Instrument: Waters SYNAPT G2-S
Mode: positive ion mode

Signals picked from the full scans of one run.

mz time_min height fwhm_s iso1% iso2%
424.1822 0.55 7.2e2 6 - -
845.6960 0.55 6.1e2 21 - -
425.1802 0.55 4.8e2 7 - -
152.1049 0.57 8.5e2 7 - -
152.0817 0.57 6.8e2 12 - -
171.1241 0.57 6.8e2 7 - -
117.0699 0.57 6.5e2 15 - -
88.0136 0.57 5.8e2 4 - -
141.1138 0.57 5.0e2 8 - -
154.1340 0.59 2.0e3 10 - -
196.1556 0.59 1.4e3 10 - -
164.0938 0.59 9.6e2 9 - -
221.1520 0.59 8.7e2 12 - -
222.1713 0.59 8.2e2 7 - -
233.1516 0.59 7.4e2 9 - -
207.1597 0.59 6.8e2 11 - -
217.1204 0.59 6.5e2 11 - -
524.4749 0.59 6.1e2 10 - -
383.1273 0.59 5.7e2 8 - -
174.0776 0.59 5.7e2 7 - -
114.1028 0.60 4.4e3 12 - -
140.1183 0.60 2.4e3 13 - -
195.1604 0.60 1.1e3 11 - -
218.1395 0.60 9.3e2 11 - -
169.1088 0.60 7.0e2 7 - -
136.0619 0.60 6.9e2 18 - -
204.8897 0.60 6.1e2 11 - -
167.0927 0.62 8.9e2 13 - -
241.0685 0.62 7.0e2 15 - -
337.2346 0.62 6.9e2 12 - -
216.1243 0.62 5.7e2 12 - -
254.0428 0.62 5.4e2 7 - -
272.8795 0.64 6.3e2 6 - -
81.0703 0.64 5.1e2 5 - -
563.5026 0.64 4.4e2 7 - -
317.1486 0.64 4.3e2 11 - -
577.5178 0.67 6.9e2 14 - -
301.1407 0.67 5.7e2 16 - -
263.2372 0.67 5.3e2 12 - -
95.9535 0.67 5.0e2 8 - -
460.1938 0.67 4.4e2 13 - -
521.3338 0.69 8.9e2 10 - -
150.0267 0.69 6.5e2 17 - -
719.5199 0.69 5.4e2 11 - -
483.3699 0.69 5.0e2 8 - -
256.2629 0.71 7.9e2 23 - -
148.9964 0.71 6.5e2 25 - -
258.0781 0.71 6.1e2 4 - -
818.3575 0.71 6.0e2 13 - -
506.1147 0.71 5.3e2 14 - -
179.9894 0.71 5.3e2 11 - -
250.1182 0.72 5.1e2 16 - -
182.9622 0.74 6.9e2 8 - -
425.3247 0.74 6.4e2 22 - -
231.0659 0.74 5.8e2 12 - -
198.9401 0.74 5.4e2 17 - -
431.2414 0.76 6.3e2 7 - -
414.7611 0.76 5.8e2 21 - -
368.4241 0.76 5.1e2 7 - -
215.1265 0.76 5.0e2 12 - -
226.9082 0.76 4.7e2 13 - -
436.7733 0.78 6.3e2 8 - -
354.0344 0.78 5.1e2 22 - -
271.2620 0.78 4.0e2 9 - -
553.3684 0.78 3.8e2 5 - -
603.5321 0.79 7.6e2 9 - -
300.8735 0.79 6.1e2 11 - -
145.1011 0.79 4.6e2 10 - -
288.9228 0.79 4.6e2 9 - -
293.9682 0.83 4.5e2 12 - -
219.2106 0.85 4.1e2 10 - -
140.9167 0.86 5.7e2 8 - -
94.0654 0.88 6.0e2 5 - -
191.1085 0.88 4.5e2 10 - -
